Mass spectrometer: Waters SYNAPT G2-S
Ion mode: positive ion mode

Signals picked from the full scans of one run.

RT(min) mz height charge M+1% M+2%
12.77 698.600 3.7e2 - - -
12.77 803.587 3.0e2 - - -
12.81 607.478 5.3e2 - - -
12.81 663.539 4.8e2 1 62 -
12.84 703.567 5.1e2 - - -
12.84 777.564 4.9e2 - - -
12.84 523.480 4.5e2 - - -
12.84 506.399 4.3e2 - - -
12.84 133.088 4.2e2 - - -
12.84 747.542 3.6e2 - - -
12.84 83.062 3.6e2 - - -
12.84 884.679 3.6e2 - - -
12.84 419.284 3.4e2 - - -
12.84 784.566 2.6e2 - - -
12.87 936.748 3.0e2 - - -
12.91 863.635 4.7e2 - - -
12.91 773.565 4.3e2 - - -
12.91 887.644 4.1e2 - - -
12.91 592.510 4.0e2 - - -
12.96 951.740 5.4e2 - - -
12.96 120.057 4.9e2 - - -
12.96 923.676 4.9e2 - - -
12.96 182.964 4.8e2 - - -
12.96 165.994 4.5e2 - - -
12.96 101.966 4.5e2 - - -
12.96 453.364 4.5e2 - - -
12.96 108.058 4.4e2 - - -
12.96 658.520 4.3e2 - - -
12.96 425.333 3.7e2 - - -
12.96 873.671 3.4e2 - - -
13.00 533.422 4.9e2 - - -
13.00 921.674 4.5e2 - - -
13.00 963.682 4.5e2 - - -
13.00 763.561 4.0e2 - - -
13.00 842.611 3.8e2 - - -
13.00 587.477 3.1e2 - - -
13.03 217.109 4.9e2 - - -
13.03 789.591 4.3e2 - - -
13.03 570.463 4.3e2 - - -
13.03 102.957 3.3e2 - - -
13.06 926.725 5.4e2 - - -
13.06 897.698 5.0e2 - - -
13.06 811.595 4.5e2 - - -
13.06 717.567 3.5e2 - - -
13.06 883.700 3.2e2 - - -
13.10 705.586 5.6e2 - - -
13.10 595.540 4.8e2 - - -
13.10 899.710 4.7e2 - - -
13.10 874.634 4.6e2 - - -
13.10 722.612 4.5e2 - - -
13.13 959.730 5.3e2 - - -
13.13 669.547 4.3e2 - - -
13.13 863.650 4.2e2 - - -
13.13 167.095 4.1e2 - - -
13.13 123.069 3.9e2 - - -
13.13 872.620 3.8e2 - - -
13.13 479.378 3.8e2 - - -
13.13 621.340 3.5e2 - - -
13.19 983.700 5.4e2 - - -
13.19 614.491 5.3e2 - - -
13.19 989.718 4.9e2 - - -
13.19 855.643 4.9e2 - - -
13.19 813.629 4.8e2 - - -
13.19 685.521 4.8e2 - - -
13.19 816.590 4.8e2 - - -
13.19 663.542 4.5e2 - - -
13.19 218.143 4.3e2 - - -
13.19 758.562 3.7e2 - - -
13.22 760.566 5.3e2 - - -
13.22 174.093 5.0e2 - - -
13.22 184.038 4.8e2 - - -
13.26 179.096 4.8e2 - - -
13.26 955.770 4.5e2 - - -
13.26 494.396 4.4e2 - - -
13.26 152.084 3.8e2 - - -
13.26 953.675 3.6e2 - - -
13.26 726.626 3.4e2 - - -
13.26 125.073 3.3e2 - - -
13.29 871.748 5.5e2 - - -
13.29 256.267 5.3e2 - - -
13.29 753.608 5.0e2 - - -
13.29 961.729 5.0e2 - - -
13.29 775.551 3.6e2 - - -
13.32 985.710 5.4e2 - - -
13.32 722.563 5.0e2 - - -
13.32 570.467 4.7e2 - - -
13.32 178.137 4.6e2 - - -
13.32 818.371 4.5e2 - - -
13.36 245.155 5.5e2 - - -
13.36 881.698 5.0e2 - - -
13.41 646.553 5.4e2 - - -
13.41 170.099 4.9e2 - - -
13.41 218.157 4.1e2 - - -
13.41 744.591 4.1e2 - - -
13.41 118.067 3.1e2 - - -
13.45 468.383 5.3e2 - - -
13.45 975.721 5.3e2 - - -
13.45 993.742 4.1e2 - - -
13.45 228.272 4.1e2 - - -
13.48 929.655 5.4e2 - - -
